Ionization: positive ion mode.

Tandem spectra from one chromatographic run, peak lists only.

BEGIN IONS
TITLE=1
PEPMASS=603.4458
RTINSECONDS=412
80.0543 1
85.0966 1
89.0607 2
117.0894 1
133.0876 3
134.0920 1
161.0653 1
170.1969 1
177.1153 1
183.2106 1
221.1417 1
236.1439 1
245.1438 1
283.2637 1
294.2211 1
353.3189 1
445.3714 2
460.3262 1
591.0308 1
599.3741 1
599.8105 1
599.8893 17
600.3877 17
600.8883 7
601.4222 3
601.9055 1
603.4431 100
END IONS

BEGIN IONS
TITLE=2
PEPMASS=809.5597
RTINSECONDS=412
805.5134 1
805.6061 2
806.6199 1
807.4683 1
807.5326 1
807.6144 1
809.5598 100
END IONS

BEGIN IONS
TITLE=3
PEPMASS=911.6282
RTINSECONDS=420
907.5958 4
907.6724 2
908.5958 3
909.6201 1
911.6268 100
END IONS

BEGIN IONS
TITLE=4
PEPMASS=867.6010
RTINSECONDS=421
89.0588 1
133.0850 1
199.1283 1
863.5096 1
863.5688 3
864.5740 3
865.5118 1
865.5822 2
867.6019 100
END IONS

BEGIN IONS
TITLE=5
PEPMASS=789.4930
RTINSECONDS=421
80.0590 1
87.0415 3
89.0614 5
117.0890 3
133.0861 5
134.0907 1
145.0860 1
161.1178 1
177.1149 2
184.0711 4
221.1326 1
283.2624 30
284.2655 4
285.2755 2
307.2667 2
309.2971 2
329.3110 1
353.2167 2
373.2504 1
398.2577 2
399.3055 1
415.3475 2
437.1826 1
439.2774 1
442.2909 2
529.3316 1
745.4781 1
756.9747 2
778.4882 2
786.4883 3
787.0089 13
787.5145 17
787.6655 2
789.4906 100
END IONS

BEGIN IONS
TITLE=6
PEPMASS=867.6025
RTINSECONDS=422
133.0941 1
863.5657 3
863.6522 2
864.0209 1
864.5717 3
865.5837 1
867.6007 100
END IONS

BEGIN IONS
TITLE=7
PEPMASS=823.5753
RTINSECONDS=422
819.5433 2
819.6130 1
819.9902 1
820.5506 2
820.6270 1
821.5487 2
823.5746 100
END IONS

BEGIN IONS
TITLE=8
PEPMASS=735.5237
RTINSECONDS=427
731.4903 1
731.5717 1
732.4903 2
733.4774 1
735.5229 100
END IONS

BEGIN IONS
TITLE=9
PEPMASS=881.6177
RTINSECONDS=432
89.0585 1
90.0615 1
133.0888 1
184.0760 1
283.2666 2
284.2693 1
295.1557 1
298.2829 1
309.2803 2
347.2119 1
623.5195 1
819.5366 1
861.5417 1
869.5548 1
877.5319 4
877.6553 1
878.0361 1
878.4948 1
878.5530 3
878.6330 1
878.6846 1
879.5223 1
879.5837 3
881.6174 100
END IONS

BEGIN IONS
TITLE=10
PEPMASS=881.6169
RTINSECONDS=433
133.0831 1
184.0725 1
199.1330 1
227.1253 1
283.2668 1
309.2786 2
819.5402 2
863.0244 1
877.5510 3
877.6650 1
878.0383 1
878.5443 3
878.6571 1
879.5552 2
879.5969 2
879.6657 1
881.6170 100
END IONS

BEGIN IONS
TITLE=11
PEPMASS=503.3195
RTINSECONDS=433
85.1011 3
87.0420 3
89.0597 10
97.1007 2
113.1287 4
125.1278 3
133.0845 4
141.1612 3
147.1054 4
165.1576 2
188.0996 4
223.1338 2
227.1017 2
227.2542 3
255.1035 3
275.2700 3
283.2629 18
284.2769 5
301.0706 3
307.2590 9
315.2864 4
353.3198 2
357.2079 2
425.2944 3
475.3233 2
492.3316 3
500.3095 5
500.3576 4
500.6546 3
500.8137 4
501.3775 86
503.3195 100
END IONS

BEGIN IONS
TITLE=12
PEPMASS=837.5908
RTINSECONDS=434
89.0583 1
133.0842 1
283.2579 1
309.2781 1
445.2888 1
651.5327 1
775.5138 1
833.4755 1
833.5443 1
833.6310 1
834.5195 1
834.6591 1
834.9801 1
835.5038 2
835.5634 1
837.5908 100
END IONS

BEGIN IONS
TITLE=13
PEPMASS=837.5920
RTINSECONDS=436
89.0596 1
184.0770 1
199.1326 1
283.2628 1
309.2731 1
651.5314 1
775.4933 1
809.1621 1
833.4919 1
833.5258 1
833.5979 1
833.6381 1
834.0085 1
834.0731 1
834.4692 1
834.5157 1
834.5680 1
835.4558 1
835.5350 2
835.5813 1
837.5906 100
END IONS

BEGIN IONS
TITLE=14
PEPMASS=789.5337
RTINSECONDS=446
89.0591 1
283.2656 1
309.2818 1
310.2810 1
311.2893 1
507.2733 1
508.2768 1
771.5967 1
785.5743 1
786.4894 1
786.5789 1
787.4761 1
789.5339 100
END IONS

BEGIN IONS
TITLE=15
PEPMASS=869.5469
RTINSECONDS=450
89.0596 3
131.0706 1
133.0842 1
144.0783 2
177.1103 2
188.1036 1
215.1248 1
221.1355 1
243.1539 1
265.1712 1
267.2636 1
279.1753 1
283.2612 1
289.1572 1
309.2786 2
311.2961 23
312.2971 9
377.2115 1
411.2967 1
421.2592 1
443.3814 1
727.9410 1
836.5435 1
837.5570 1
858.5419 1
859.5641 1
865.5989 8
866.5836 5
867.0684 19
867.4468 1
867.5652 19
869.5450 100
END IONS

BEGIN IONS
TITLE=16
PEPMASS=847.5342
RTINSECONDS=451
89.0593 2
133.0874 3
177.1104 1
215.1299 1
221.1348 2
309.1911 1
311.2939 30
312.2978 5
377.2104 1
412.3125 1
431.8160 1
585.4026 1
705.8882 1
771.4579 1
814.5203 1
815.0223 1
816.0244 1
837.0363 1
843.5435 1
843.6151 1
844.0250 1
844.5335 1
845.0526 12
845.5527 14
847.5299 100
END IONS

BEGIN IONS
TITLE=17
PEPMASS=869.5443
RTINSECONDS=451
89.0620 3
133.0843 3
177.1169 3
187.1565 1
221.1359 2
254.1447 2
276.1529 3
283.1673 1
283.2746 2
307.2650 1
309.2750 3
311.2939 28
312.2935 7
313.3028 2
315.1793 2
333.1884 1
336.1304 2
377.2140 1
387.2655 2
445.1790 1
567.2897 1
789.4952 2
836.5662 2
837.0321 2
837.5554 1
839.8412 1
865.5865 22
865.9671 1
866.5043 2
866.5879 16
867.0606 10
867.4553 3
867.5736 16
867.9868 2
869.5439 100
END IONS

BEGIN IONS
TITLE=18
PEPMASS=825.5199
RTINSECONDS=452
87.0447 1
89.0589 2
133.0842 3
177.1119 3
178.1160 1
188.1052 1
199.1371 1
284.2664 1
287.1852 1
309.2761 1
311.2943 26
312.2985 7
313.3058 1
329.3030 1
343.2480 1
443.3814 1
481.2570 1
485.3085 1
683.3806 1
793.0186 1
814.5385 1
815.0401 1
815.5417 1
821.5651 8
822.4860 1
822.5653 6
823.0396 11
823.3469 1
823.5414 10
825.5173 100
END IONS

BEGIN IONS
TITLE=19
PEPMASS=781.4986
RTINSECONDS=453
87.0440 1
89.0603 3
113.0599 1
117.0855 1
133.0847 4
166.0888 1
177.1120 1
199.1325 1
221.1381 2
243.1518 1
265.1703 1
283.2610 1
285.2818 1
309.1888 1
309.2755 2
310.2770 1
311.2946 28
312.2986 8
313.2985 1
343.2476 1
421.2481 1
459.3822 1
749.4937 1
763.5295 1
770.5089 1
771.0026 2
771.5044 1
777.5359 6
777.9839 1
778.0391 1
778.5416 4
779.0142 11
779.5225 16
781.4944 100
END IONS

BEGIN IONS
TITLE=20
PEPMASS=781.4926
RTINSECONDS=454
89.0595 2
133.0846 3
141.1609 1
177.1115 2
184.0750 1
199.1366 1
215.1267 1
221.1347 1
265.1634 1
276.1614 1
309.2824 2
311.2951 22
312.3017 5
313.3037 1
333.1897 1
364.3011 1
377.2213 1
454.3314 1
748.4897 2
748.9818 1
749.4781 1
770.4983 2
771.0037 1
771.5094 1
777.5345 9
778.5368 9
779.0117 14
779.5245 15
781.4926 100
END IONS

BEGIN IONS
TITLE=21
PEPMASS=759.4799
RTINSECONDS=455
81.0683 1
89.0605 2
124.0807 1
133.0862 3
166.0928 1
177.1126 2
215.1250 1
221.1366 1
232.1296 1
297.2779 1
309.2802 1
311.2950 20
312.2953 5
313.3029 1
343.2486 1
437.3225 1
726.4799 1
726.9839 1
748.4843 2
749.0109 1
749.4904 1
756.4783 1
756.9986 16
757.5038 13
759.4786 100
END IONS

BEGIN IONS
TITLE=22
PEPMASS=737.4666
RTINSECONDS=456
89.0589 1
133.0868 3
155.1021 1
166.0884 1
177.1122 1
221.1376 1
243.1551 1
276.1639 1
283.2623 1
285.2843 1
309.2852 1
311.2939 17
312.2972 4
313.3015 1
365.2690 1
704.4597 1
726.4781 2
726.9731 1
727.4719 1
733.5068 3
733.9550 1
734.5166 3
734.9883 17
735.4913 12
737.4661 100
END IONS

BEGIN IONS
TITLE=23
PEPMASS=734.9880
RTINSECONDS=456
89.0589 11
133.0838 15
177.1155 7
221.1385 5
265.1610 4
283.2541 6
309.2715 5
311.2941 100
312.2981 24
313.2979 6
377.2151 6
441.2661 4
525.2893 3
595.3369 5
704.4594 4
704.9789 4
726.9784 7
731.4848 15
731.9631 4
732.4318 4
732.5134 8
732.9725 4
734.9863 54
END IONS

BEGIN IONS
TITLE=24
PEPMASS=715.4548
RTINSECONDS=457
89.0590 1
133.0866 3
177.1114 2
221.1386 1
265.1613 1
311.2949 16
312.2989 5
313.2962 1
365.2637 1
387.2731 1
421.2466 1
704.4626 2
704.9662 1
705.4651 1
712.4484 1
712.9747 16
713.3895 1
713.4767 13
715.4535 100
END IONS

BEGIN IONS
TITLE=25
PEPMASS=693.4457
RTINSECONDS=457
85.1013 1
89.0594 2
133.0844 4
134.0903 1
155.0973 1
177.1123 3
199.1240 1
210.1191 1
221.1414 2
243.1526 1
283.2639 1
309.2825 1
311.2946 27
312.2964 7
313.3026 1
397.2453 1
513.3412 1
682.4543 1
682.9551 1
683.4415 1
689.4893 2
689.5080 2
690.4307 2
690.4903 4
690.9612 10
691.4667 9
691.5258 1
693.4399 100
END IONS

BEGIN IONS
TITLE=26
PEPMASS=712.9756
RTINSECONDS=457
87.0454 3
89.0596 5
133.0851 9
177.1093 6
221.1332 3
276.1557 3
283.2647 5
297.2817 7
309.2649 4
311.2941 100
312.2982 28
421.2336 3
429.2449 2
523.3625 3
597.4052 3
644.4144 3
704.4627 6
704.9698 10
705.4709 4
709.4562 8
709.9562 3
710.4570 6
710.4990 6
710.9249 3
711.1692 3
711.4537 7
712.9729 56
END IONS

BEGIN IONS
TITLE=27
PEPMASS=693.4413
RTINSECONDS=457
87.0424 1
89.0601 1
133.0878 2
144.0775 1
155.0991 1
177.1104 2
199.1256 1
210.1194 1
221.1346 1
232.1281 1
265.1647 1
283.2609 1
309.1884 1
309.2799 1
311.2948 19
312.2994 4
682.4478 2
682.9563 1
683.4523 1
689.4233 1
689.4827 2
689.9448 1
690.4340 2
690.4886 5
690.9609 17
691.4658 10
693.4398 100
END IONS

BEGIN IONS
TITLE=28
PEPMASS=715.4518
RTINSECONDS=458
87.0441 2
89.0573 4
133.0867 5
161.1158 1
177.1121 4
188.1027 1
199.1328 1
210.1156 2
227.1275 2
229.1388 1
254.1454 1
283.2605 1
307.2715 1
309.2739 2
311.2946 25
312.2973 6
355.3160 1
387.7737 1
682.9559 2
704.4584 2
704.9582 1
711.9423 2
712.4333 3
712.5049 1
712.9756 13
713.4742 9
715.4526 100
END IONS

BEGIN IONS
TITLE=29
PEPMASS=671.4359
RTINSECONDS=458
89.0594 1
133.0848 3
155.1007 1
177.1131 3
199.1250 1
221.1351 1
243.1439 1
297.2801 1
311.2941 35
312.2986 7
660.4327 1
660.9461 1
661.4231 1
667.9080 1
668.4260 2
668.9473 8
669.4527 7
671.4277 100
END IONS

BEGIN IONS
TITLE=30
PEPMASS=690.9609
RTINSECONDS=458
89.0614 7
133.0849 9
144.0758 4
177.1109 8
199.1276 4
221.1401 5
283.2654 3
284.2671 4
298.1700 4
309.2794 7
311.2943 100
312.3013 17
333.2011 5
660.4220 3
660.9280 4
682.4421 6
682.9421 9
683.4421 5
687.4775 6
687.5009 6
688.4752 11
688.9330 5
689.3735 5
690.9592 56
END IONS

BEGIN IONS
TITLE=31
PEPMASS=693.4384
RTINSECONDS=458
109.1003 1
133.0871 3
177.1120 1
199.1224 1
309.2767 2
311.2945 24
312.2963 4
313.3071 1
329.3053 2
503.3367 1
660.4377 1
660.9507 1
661.4079 1
682.4468 2
682.9546 1
689.4839 9
689.9366 2
690.4850 15
690.9633 14
691.4684 14
693.4383 100
END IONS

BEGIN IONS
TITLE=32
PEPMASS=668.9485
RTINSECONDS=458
87.0439 4
89.0588 8
91.0756 3
95.0842 3
97.1002 2
133.0864 10
166.0906 3
177.1119 6
184.0742 5
283.2633 3
297.2764 12
309.2730 3
310.2811 3
311.2939 100
312.2964 20
347.1659 2
377.2133 3
481.3628 2
527.3035 2
647.5034 2
660.4328 8
660.9379 7
665.4473 4
666.4375 8
666.4810 4
667.4183 8
668.9521 38
END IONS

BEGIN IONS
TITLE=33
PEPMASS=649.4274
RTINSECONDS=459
87.0438 5
89.0593 15
102.0666 3
117.0909 2
124.0783 3
133.0855 14
175.1341 4
177.1138 9
199.1225 4
201.1107 2
221.1396 11
243.1506 2
254.1434 3
283.2706 3
309.2776 3
311.2950 100
312.2979 20
313.3037 3
638.4259 4
638.9219 5
639.4213 2
645.4600 6
645.9027 4
646.4531 22
646.9380 29
647.4370 21
END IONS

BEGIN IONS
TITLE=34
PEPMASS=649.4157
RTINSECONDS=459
89.0603 2
117.0929 1
133.0852 3
175.1311 1
177.1111 3
199.1275 1
210.1145 1
243.1536 1
265.1645 1
276.1553 1
309.2793 1
311.2950 19
312.2982 4
313.3009 1
638.4226 3
638.9268 1
639.4248 1
645.4595 1
645.5098 1
645.9033 1
646.4594 7
646.9367 10
647.4423 9
649.4147 100
END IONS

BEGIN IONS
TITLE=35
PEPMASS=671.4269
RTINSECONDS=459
89.0599 2
133.0856 1
144.0743 1
177.1094 2
199.1306 1
221.1390 1
232.1280 1
254.1415 1
283.2601 1
299.2214 1
309.2855 1
311.2952 21
312.2997 4
343.2503 1
397.2189 1
421.2393 1
483.3539 1
638.4153 1
651.4370 1
660.4399 3
660.9298 2
661.4413 2
667.9102 1
668.4113 1
668.9477 10
669.4504 11
671.4274 100
END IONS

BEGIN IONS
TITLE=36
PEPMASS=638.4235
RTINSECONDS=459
89.0596 5
111.1212 2
113.0529 3
117.0886 3
133.0873 9
141.1652 2
177.1119 5
188.1031 4
199.1333 2
210.1140 5
221.1426 2
232.1278 5
276.1550 4
283.2575 2
297.2805 11
309.2749 4
311.2944 100
312.2980 18
343.2465 4
377.2265 3
409.2977 3
463.2530 3
483.3672 6
484.3672 4
623.4825 2
634.8903 6
635.4122 10
635.8874 3
635.9305 3
636.3769 3
636.4283 3
638.4236 6
END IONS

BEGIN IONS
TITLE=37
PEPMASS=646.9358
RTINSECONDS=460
89.0587 8
115.0766 3
117.0901 6
133.0860 8
144.0791 3
146.1096 3
175.1308 6
177.1144 6
199.1295 4
254.1437 4
283.2521 3
309.2798 4
311.2950 100
312.2966 22
313.3052 3
377.2163 3
409.2812 3
443.3704 5
457.3679 3
638.4277 11
638.9273 9
643.4344 5
644.4141 3
644.4669 3
646.9352 43
END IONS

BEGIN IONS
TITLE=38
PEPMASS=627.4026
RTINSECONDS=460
80.0546 1
87.0400 1
89.0592 4
121.1054 1
133.0867 3
163.1136 1
166.0903 1
175.0905 1
177.1132 1
221.1386 1
298.2770 1
309.2761 1
311.2945 24
312.2997 5
313.2989 1
333.1873 1
355.1789 1
365.2570 1
425.3695 1
439.3539 1
613.3565 1
616.4103 1
616.9113 1
623.8879 1
624.0375 3
624.3926 2
624.9218 6
625.4246 8
627.4011 100
END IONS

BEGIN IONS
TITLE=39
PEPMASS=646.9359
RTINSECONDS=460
89.0584 9
117.0893 10
133.0868 9
144.0769 5
175.1331 7
177.1136 12
221.1388 6
254.1437 7
265.1725 5
283.2656 6
311.2945 100
312.2978 31
313.3075 6
401.2151 5
409.7873 4
613.3442 5
616.4102 8
616.9062 10
631.4628 5
638.4326 6
638.9167 9
639.4271 5
643.4242 5
643.4825 5
643.8759 6
644.2751 5
644.4698 13
644.9159 6
646.9336 68
END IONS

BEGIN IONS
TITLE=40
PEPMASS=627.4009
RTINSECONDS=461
89.0593 1
133.0851 2
177.1114 1
188.1078 1
189.1102 1
203.1402 1
227.1323 1
299.2066 1
311.2956 15
312.2988 4
313.3008 1
321.2302 1
421.3452 1
425.3462 1
439.3546 1
443.3569 1
483.3649 1
616.4093 2
616.9082 1
617.4200 1
623.8817 1
624.0334 3
624.3923 1
624.9224 7
625.4271 5
627.4010 100
END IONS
